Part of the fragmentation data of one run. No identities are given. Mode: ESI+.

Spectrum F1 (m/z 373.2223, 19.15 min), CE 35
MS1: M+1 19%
193.1910 156; 211.1363 1000; 233.9285 59; 299.2495 53; 313.3146 77; 314.2268 52; 329.1879 62; 355.0568 232; 356.2079 99; 357.0912 183; 358.3628 49; 362.3123 79

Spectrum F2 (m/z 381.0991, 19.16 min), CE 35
177.0711 44; 209.0386 103; 210.0753 103; 233.8920 43; 234.9880 53; 251.0734 698; 252.0934 1000; 304.9207 40; 305.9491 185; 312.0310 178; 312.9871 424; 363.0451 45

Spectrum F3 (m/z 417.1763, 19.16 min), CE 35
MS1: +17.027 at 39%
237.2985 457; 255.1883 334; 269.7396 244; 275.1650 140; 315.0215 139; 328.9131 585; 341.1634 173; 343.2396 145; 362.7688 138; 372.1975 211; 375.8697 209; 378.4500 272; 381.2091 244; 386.8859 313; 388.9116 257; 398.3008 174; 399.1639 1000; 400.7673 190

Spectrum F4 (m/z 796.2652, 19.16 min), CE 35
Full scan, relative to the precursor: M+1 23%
340.2546 105; 427.3948 143; 471.9455 71; 477.7211 126; 491.1749 80; 512.6949 117; 554.2455 73; 587.1463 89; 605.4944 87; 615.9235 75; 623.3428 1000; 634.2495 104; 675.6401 73; 706.1451 78; 746.3384 238; 767.5714 74; 777.2123 169; 778.4522 367

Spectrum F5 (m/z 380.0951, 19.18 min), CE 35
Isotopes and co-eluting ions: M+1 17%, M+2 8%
177.0342 51; 208.9660 117; 233.9139 51; 250.9899 1000; 305.1220 119; 311.8961 521

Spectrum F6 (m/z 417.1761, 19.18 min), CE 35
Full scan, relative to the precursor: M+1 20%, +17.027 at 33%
233.2261 180; 245.2310 124; 273.2174 97; 289.1556 98; 296.3052 94; 308.7235 232; 328.9587 245; 352.9765 100; 356.9060 130; 370.9802 102; 374.1899 145; 381.2165 126; 383.7180 115; 388.8820 201; 396.2269 137; 396.9601 106; 399.0020 1000; 401.0373 510

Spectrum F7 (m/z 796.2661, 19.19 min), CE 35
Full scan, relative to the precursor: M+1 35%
340.3196 240; 458.4536 195; 512.3286 439; 595.8726 177; 605.3584 91; 611.4253 115; 612.4236 249; 623.3219 1000; 624.4028 804; 633.0615 176; 633.9980 93; 659.9910 99; 683.5441 176; 722.2299 182; 737.2645 124; 746.4291 157; 773.6027 137; 784.3947 266

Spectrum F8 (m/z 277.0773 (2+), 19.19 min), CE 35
175.1414 130; 193.2263 60; 198.9508 86; 202.9541 76; 205.0743 73; 206.9817 88; 211.0237 129; 216.9775 216; 221.2239 62; 231.0965 260; 232.8835 62; 235.1379 131; 240.1851 48; 249.3388 60; 259.0287 353; 260.1097 1000; 260.9751 53

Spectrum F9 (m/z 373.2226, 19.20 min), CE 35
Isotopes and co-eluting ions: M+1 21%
137.1237 102; 193.1947 683; 211.1236 1000; 217.1530 76; 235.0549 217; 253.0986 197; 281.1877 42; 295.2493 78; 319.1190 140; 337.0467 452; 341.0570 84; 355.1051 485; 357.0037 99

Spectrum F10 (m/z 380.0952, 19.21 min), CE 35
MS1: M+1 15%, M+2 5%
177.0915 50; 208.9695 129; 234.0071 45; 251.0364 1000; 304.9958 113; 312.0198 768

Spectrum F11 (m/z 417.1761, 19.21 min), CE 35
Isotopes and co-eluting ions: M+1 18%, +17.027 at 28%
177.0867 120; 254.7786 107; 284.8350 102; 308.9162 1000; 319.1838 110; 327.0775 148; 328.9732 247; 344.1553 174; 346.6896 115; 356.4085 344; 373.0968 186; 375.3117 171; 385.0148 111; 389.0941 230; 398.4411 125; 399.2411 893; 400.4942 120; 401.1814 727

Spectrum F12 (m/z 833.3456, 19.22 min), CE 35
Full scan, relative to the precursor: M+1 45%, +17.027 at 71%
445.3033 444; 446.9285 269; 494.0564 156; 613.4042 141; 620.4633 188; 633.9929 189; 671.6294 97; 681.4223 125; 703.3291 104; 755.2082 208; 759.9946 96; 784.2141 123; 785.0059 155; 797.6771 186; 809.6530 156; 810.5795 134; 815.2816 1000; 821.9102 349

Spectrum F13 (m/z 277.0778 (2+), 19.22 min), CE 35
148.0931 156; 205.0767 177; 206.4171 125; 207.1317 515; 211.0197 385; 217.1268 944; 219.0108 157; 231.0946 600; 233.1173 118; 235.2851 343; 245.1821 110; 248.9884 176; 258.5679 324; 259.3001 703; 260.1443 1000; 261.0867 124; 262.1026 116; 267.7049 155

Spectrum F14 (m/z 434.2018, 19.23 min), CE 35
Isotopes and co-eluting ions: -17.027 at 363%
128.9747 173; 147.0910 87; 164.1111 222; 164.9624 119; 175.1164 88; 207.1378 58; 225.0217 46; 242.7670 86; 253.0577 83; 254.0231 55; 254.7634 223; 272.2727 101; 272.9978 533; 288.0079 97; 290.7793 58; 309.1261 1000; 398.9344 52; 416.7558 671

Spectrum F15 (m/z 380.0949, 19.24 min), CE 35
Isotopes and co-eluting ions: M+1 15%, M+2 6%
177.0286 46; 208.9771 98; 233.9574 52; 251.0878 904; 305.0849 99; 311.9121 1000

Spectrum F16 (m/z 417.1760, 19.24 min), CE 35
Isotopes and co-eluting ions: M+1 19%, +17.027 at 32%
255.1056 501; 273.1130 366; 277.9832 125; 286.2305 130; 299.0386 326; 302.3659 178; 308.9597 236; 327.1740 149; 329.1305 247; 357.0840 188; 381.3934 151; 384.6745 132; 390.2196 150; 399.3269 1000; 401.1658 144; 403.0346 136; 407.7266 250; 408.3965 292

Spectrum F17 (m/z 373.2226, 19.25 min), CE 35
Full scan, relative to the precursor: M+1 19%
109.1278 376; 137.1234 56; 193.2105 1000; 211.1597 747; 217.2381 100; 235.1657 234; 253.1457 221; 295.1847 99; 319.2598 246; 337.2148 786; 355.1426 625

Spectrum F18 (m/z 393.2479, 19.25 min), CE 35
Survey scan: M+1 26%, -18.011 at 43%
177.1529 302; 195.1090 125; 213.0911 799; 237.2519 45; 343.4121 68; 347.0999 58; 348.3453 52; 357.0249 61; 374.2727 99; 374.9805 1000; 384.0192 45

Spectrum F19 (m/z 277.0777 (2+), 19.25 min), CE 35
175.0034 168; 188.4754 203; 193.2128 146; 199.1615 167; 205.1993 160; 206.9832 263; 211.1132 242; 217.0291 1000; 230.7325 442; 233.0431 262; 235.2442 476; 239.4435 151; 244.9226 186; 249.1083 182; 259.0541 804; 260.1190 320; 260.9413 162; 267.9759 280

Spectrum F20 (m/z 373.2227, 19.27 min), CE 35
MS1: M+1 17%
137.1616 55; 193.1437 1000; 211.1852 580; 217.1496 73; 234.9570 199; 253.0749 211; 295.2150 139; 319.2383 211; 337.1920 634; 355.1646 484

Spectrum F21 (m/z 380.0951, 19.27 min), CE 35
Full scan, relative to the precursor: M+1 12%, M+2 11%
177.1113 40; 209.0917 93; 233.9623 43; 251.0369 838; 305.0816 93; 311.9727 1000

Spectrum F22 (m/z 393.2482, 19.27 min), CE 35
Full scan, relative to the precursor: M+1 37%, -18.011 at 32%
177.1441 266; 195.0464 188; 213.0070 996; 347.0690 49; 356.8176 42; 374.4232 317; 375.0340 1000

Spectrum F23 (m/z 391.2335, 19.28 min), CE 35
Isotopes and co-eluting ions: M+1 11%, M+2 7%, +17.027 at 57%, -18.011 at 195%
177.2264 72; 229.1656 167; 237.2688 120; 263.0432 74; 277.0591 92; 325.0625 96; 331.2308 114; 333.2019 103; 335.0668 90; 341.1319 150; 342.1333 132; 345.0102 327; 347.0844 141; 355.0478 164; 361.0970 72; 363.1390 183; 373.1947 1000; 381.8648 134

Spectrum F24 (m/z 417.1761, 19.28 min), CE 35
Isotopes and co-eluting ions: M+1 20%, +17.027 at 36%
147.1866 195; 170.1311 252; 255.1057 1000; 306.9742 138; 315.0025 252; 328.7301 357; 331.2146 175; 343.1100 272; 368.8086 198; 371.2730 393; 372.0426 210; 386.0410 139; 386.8527 164; 389.4648 144; 390.2222 147; 398.3935 334; 399.1991 780; 400.2138 163

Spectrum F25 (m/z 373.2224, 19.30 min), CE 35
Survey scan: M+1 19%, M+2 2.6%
137.1479 81; 193.0936 1000; 211.1706 691; 217.2329 82; 235.1610 207; 253.0121 241; 295.1436 128; 319.2674 274; 337.2330 685; 355.2284 520

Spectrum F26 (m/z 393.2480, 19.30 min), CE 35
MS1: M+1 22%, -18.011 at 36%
261.1208 51; 343.6950 62; 347.0011 161; 349.1004 62; 365.0407 61; 374.9707 1000; 375.9978 81; 383.9874 51

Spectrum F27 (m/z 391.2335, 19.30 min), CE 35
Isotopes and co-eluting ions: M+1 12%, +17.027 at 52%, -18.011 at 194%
203.1252 173; 219.1509 189; 262.2360 120; 277.1446 189; 285.2570 118; 295.2350 116; 299.0544 138; 301.1293 101; 310.1024 197; 316.1725 93; 317.0711 147; 331.0360 110; 345.0068 228; 347.3009 240; 355.0495 228; 363.0345 259; 373.0100 1000; 377.2424 120

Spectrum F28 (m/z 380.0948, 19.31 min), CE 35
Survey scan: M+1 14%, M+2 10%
209.0312 54; 251.0208 508; 305.0430 61; 311.8857 1000

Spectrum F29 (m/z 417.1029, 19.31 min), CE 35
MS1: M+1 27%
123.1591 55; 134.1619 112; 152.0054 219; 170.1424 435; 208.8913 129; 245.1931 53; 255.0886 153; 267.1483 53; 329.0266 127; 345.9974 65; 358.0243 70; 363.2150 83; 372.8885 52; 380.2776 158; 387.0548 108; 398.2420 1000; 399.3230 423; 402.1043 47

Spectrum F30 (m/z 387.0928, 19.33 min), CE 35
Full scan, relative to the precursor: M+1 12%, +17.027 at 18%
177.0064 118; 207.1655 43; 225.1640 1000; 306.1619 42; 315.1735 43; 339.1631 74; 340.0391 99; 341.0184 56; 342.9352 235; 350.0924 69; 351.1033 654; 353.9315 584; 356.1367 256; 356.8633 82; 368.8654 977; 370.8730 159; 371.9782 895

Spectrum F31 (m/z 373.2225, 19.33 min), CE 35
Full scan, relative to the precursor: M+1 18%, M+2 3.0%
155.0970 51; 174.9672 46; 193.1167 1000; 211.2120 563; 217.1795 105; 235.0527 227; 253.0770 317; 295.2384 144; 319.1597 212; 337.1371 731; 355.1967 779; 357.1226 65

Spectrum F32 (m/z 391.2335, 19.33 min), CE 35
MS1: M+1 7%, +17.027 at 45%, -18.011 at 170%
205.0116 78; 216.9477 115; 228.8239 96; 262.2121 101; 277.1440 200; 291.0920 90; 303.9988 167; 315.2479 101; 317.2653 80; 328.3795 91; 330.1698 91; 345.1422 333; 347.0753 375; 359.1468 170; 363.2577 413; 364.2410 94; 373.2142 1000; 375.9969 86

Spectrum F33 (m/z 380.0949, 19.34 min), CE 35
209.0573 58; 251.0386 410; 305.0699 48; 311.9260 1000

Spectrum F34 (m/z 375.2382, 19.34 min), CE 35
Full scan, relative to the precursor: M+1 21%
151.0745 256; 164.0223 106; 177.1363 543; 193.2309 363; 195.1977 276; 213.1469 738; 261.0687 434; 284.9883 203; 289.1230 246; 301.0267 258; 307.9951 403; 315.1678 524; 318.7253 168; 330.9611 171; 339.2428 599; 346.9877 484; 357.1729 1000; 358.9553 131

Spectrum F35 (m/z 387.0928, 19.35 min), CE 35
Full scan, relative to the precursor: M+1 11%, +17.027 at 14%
177.1301 149; 207.1917 59; 225.1133 573; 254.1240 67; 339.0912 148; 339.9802 98; 341.1641 61; 342.8642 167; 350.9782 693; 353.9040 722; 354.9967 130; 355.9090 373; 357.0023 97; 368.3238 120; 368.9972 789; 370.7593 141; 371.9762 1000; 373.7491 67

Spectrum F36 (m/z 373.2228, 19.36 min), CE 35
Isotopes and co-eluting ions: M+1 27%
137.0453 52; 161.0405 60; 164.1463 53; 193.1799 1000; 207.1546 42; 211.1722 509; 235.0211 215; 253.0962 273; 295.0647 54; 319.2444 236; 337.1726 528; 345.3379 67; 355.1658 448; 356.0024 89; 356.9597 318

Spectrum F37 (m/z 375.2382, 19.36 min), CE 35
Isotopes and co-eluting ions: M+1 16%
177.1787 896; 195.1976 419; 213.1578 866; 247.1984 232; 259.2744 183; 260.9648 783; 273.1691 191; 289.0857 322; 308.1398 662; 315.3109 1000; 319.1227 273; 329.1523 248; 339.2194 291; 343.1107 275; 346.8100 458; 348.0909 172; 357.0904 977; 359.2558 201

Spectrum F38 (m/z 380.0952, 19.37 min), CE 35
251.0185 381; 305.1198 44; 312.0037 1000

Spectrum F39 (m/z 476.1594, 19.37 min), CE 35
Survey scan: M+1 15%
155.0235 569; 226.7980 134; 244.0222 1000; 333.9879 67; 422.1949 51; 440.0252 111; 458.0402 513

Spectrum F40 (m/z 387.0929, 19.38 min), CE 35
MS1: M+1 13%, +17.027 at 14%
123.1066 51; 145.0650 51; 166.9740 48; 177.1470 615; 207.2220 147; 225.1054 450; 254.2993 41; 333.1677 61; 339.2329 77; 340.0782 59; 343.0898 73; 351.0390 772; 353.9502 276; 354.9892 60; 355.8754 190; 368.9273 1000; 370.9946 106; 372.0387 437

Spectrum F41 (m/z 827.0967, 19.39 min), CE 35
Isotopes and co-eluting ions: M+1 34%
404.9908 185; 420.9779 64; 422.9801 234; 425.1003 169; 440.1953 52; 440.9658 254; 596.4385 160; 597.0731 143; 598.7025 218; 614.8132 375; 616.3627 134; 616.9823 317; 632.9766 148; 634.6044 201; 772.8062 184; 789.7544 69; 790.6862 792; 808.7553 1000

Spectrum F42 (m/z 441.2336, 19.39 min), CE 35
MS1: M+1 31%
308.9048 49; 394.7661 40; 396.8038 67; 405.0549 285; 422.8948 1000

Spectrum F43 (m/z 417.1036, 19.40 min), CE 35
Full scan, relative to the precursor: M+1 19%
170.1090 437; 224.2364 128; 226.9886 156; 230.2422 157; 253.2566 366; 255.1467 591; 309.2471 114; 328.8890 143; 346.7101 205; 359.1846 203; 371.9001 327; 373.0571 197; 381.2972 163; 383.9663 135; 389.3425 209; 398.3360 1000; 399.1866 778; 401.0116 140

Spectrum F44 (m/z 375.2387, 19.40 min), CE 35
137.1134 87; 177.1867 184; 195.2050 111; 213.1133 241; 259.2241 162; 261.0629 323; 272.8842 93; 284.8828 83; 289.0343 165; 308.0427 586; 315.1849 1000; 339.2429 204; 346.9937 224; 357.1090 494; 358.1761 139; 358.9348 73; 360.0707 90; 365.8780 103

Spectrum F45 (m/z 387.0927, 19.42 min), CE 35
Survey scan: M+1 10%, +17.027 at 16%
123.1608 74; 177.0443 525; 207.1880 185; 225.1659 510; 266.9895 46; 333.2261 130; 351.2000 570; 352.9918 41; 354.0256 125; 355.9039 52; 368.0046 66; 369.0522 1000; 370.9919 66; 371.9665 174

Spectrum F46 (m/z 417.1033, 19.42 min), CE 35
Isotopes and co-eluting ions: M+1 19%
152.0088 205; 170.1558 729; 187.8122 411; 207.0948 291; 211.0106 187; 225.0624 284; 240.2666 316; 254.1858 250; 267.3075 216; 303.1437 273; 328.8957 327; 331.1049 221; 357.0077 762; 398.3839 733; 399.2358 1000; 401.1767 254; 401.8283 370; 411.8381 188

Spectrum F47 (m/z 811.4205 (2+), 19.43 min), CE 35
665.7778 52; 666.6317 68; 680.0842 506; 680.9912 86; 722.6398 128; 736.5969 1000; 737.4977 196; 788.0433 165; 789.0020 47; 793.6516 64; 801.6800 66; 1065.5336 55; 1164.5382 180; 1165.5544 93; 1221.6255 63; 1222.5999 46

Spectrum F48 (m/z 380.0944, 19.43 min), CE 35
251.1356 270; 311.9357 1000

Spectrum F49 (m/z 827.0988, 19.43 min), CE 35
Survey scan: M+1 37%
405.0458 174; 420.9875 79; 422.9443 258; 425.0574 118; 440.8845 362; 596.8121 299; 598.9911 183; 614.0992 76; 614.8931 344; 616.7020 492; 632.8815 128; 634.3665 117; 635.1031 119; 772.6967 266; 789.9535 104; 790.8770 895; 807.3945 56; 808.7558 1000

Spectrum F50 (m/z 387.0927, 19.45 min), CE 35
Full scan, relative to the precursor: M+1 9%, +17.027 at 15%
177.0698 96; 207.1142 229; 225.0893 558; 333.2452 145; 351.2052 746; 354.0234 41; 369.2574 1000; 372.0336 70

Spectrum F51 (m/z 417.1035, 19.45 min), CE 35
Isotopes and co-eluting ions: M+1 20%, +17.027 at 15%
152.1846 187; 170.2221 292; 220.2714 160; 223.8917 105; 261.2796 131; 296.2231 170; 297.1115 138; 313.0609 108; 328.9504 325; 343.1972 216; 371.1290 106; 377.8022 119; 380.2952 685; 381.2594 252; 385.2683 117; 396.7755 301; 398.1986 996; 399.2178 1000

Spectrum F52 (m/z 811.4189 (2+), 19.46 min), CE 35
666.0803 162; 679.8195 424; 680.5403 360; 722.6545 175; 736.3214 727; 737.0330 1000; 788.1575 257; 789.1097 82; 792.7687 58; 793.6614 97; 801.7013 90; 994.4661 63; 1065.4126 103; 1066.4628 66; 1164.6067 260; 1165.5815 140; 1221.5686 86; 1222.6117 76

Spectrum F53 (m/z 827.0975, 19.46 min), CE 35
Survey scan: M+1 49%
404.9464 260; 422.9210 263; 425.1146 142; 440.3913 93; 441.0585 349; 442.7421 70; 596.8792 290; 598.9125 136; 614.8189 417; 616.9116 448; 632.8289 231; 634.9534 172; 772.1219 62; 772.8286 264; 790.2794 198; 790.9439 785; 807.8234 119; 808.8415 1000

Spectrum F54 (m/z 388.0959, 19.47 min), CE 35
207.1529 243; 208.2580 97; 225.1131 1000; 226.1978 290; 333.1783 105; 334.1581 68; 340.0404 46; 351.1430 493; 352.1751 414; 355.0302 155; 357.0438 104; 369.1633 787; 370.2312 577; 372.8216 195

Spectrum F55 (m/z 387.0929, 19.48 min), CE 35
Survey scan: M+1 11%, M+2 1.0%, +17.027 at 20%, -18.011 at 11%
177.1384 47; 207.1170 226; 225.2313 640; 333.1804 145; 351.1278 666; 369.1246 1000

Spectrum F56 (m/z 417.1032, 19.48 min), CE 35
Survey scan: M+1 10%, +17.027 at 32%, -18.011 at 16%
152.1631 117; 203.2254 119; 235.1701 175; 254.3116 215; 258.7979 92; 312.2961 83; 317.0806 109; 327.0366 107; 329.1232 256; 331.2267 161; 356.8041 268; 368.9362 133; 374.7550 126; 380.0168 104; 381.1017 134; 382.2206 84; 384.2204 116; 398.8151 1000

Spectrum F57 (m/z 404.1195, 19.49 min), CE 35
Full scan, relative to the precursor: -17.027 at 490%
145.0290 51; 177.0690 1000; 283.2104 87; 291.0236 48; 369.0219 41; 386.3620 79

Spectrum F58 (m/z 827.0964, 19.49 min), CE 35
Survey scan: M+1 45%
405.0030 214; 421.1125 92; 423.0397 319; 424.9816 132; 440.0728 96; 441.0018 440; 596.8489 392; 598.9000 184; 614.8822 489; 616.8521 562; 632.9033 206; 633.9243 95; 634.8452 240; 772.8585 270; 790.2094 303; 790.8609 818; 807.8468 149; 808.8495 1000

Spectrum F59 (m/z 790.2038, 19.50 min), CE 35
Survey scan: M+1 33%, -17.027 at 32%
345.9460 457; 379.3460 254; 395.1805 535; 403.2513 688; 404.0369 636; 463.2539 247; 507.9705 414; 615.3786 406; 618.6558 938; 628.3770 422; 657.2968 277; 681.3394 260; 700.2498 518; 745.7222 673; 754.0849 742; 771.2989 571; 772.1371 1000; 772.8492 289

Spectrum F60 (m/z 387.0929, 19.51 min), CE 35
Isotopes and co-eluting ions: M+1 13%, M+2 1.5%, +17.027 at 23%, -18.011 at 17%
207.1143 218; 225.1038 524; 333.1489 153; 351.1100 512; 369.1058 1000

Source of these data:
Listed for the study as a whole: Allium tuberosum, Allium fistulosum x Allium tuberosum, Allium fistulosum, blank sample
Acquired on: LTQ-FT (Thermo Fisher Scientific)
Run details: organism: Allium tuberosum; cultivar: Kinumidori; tissue: leaf
Data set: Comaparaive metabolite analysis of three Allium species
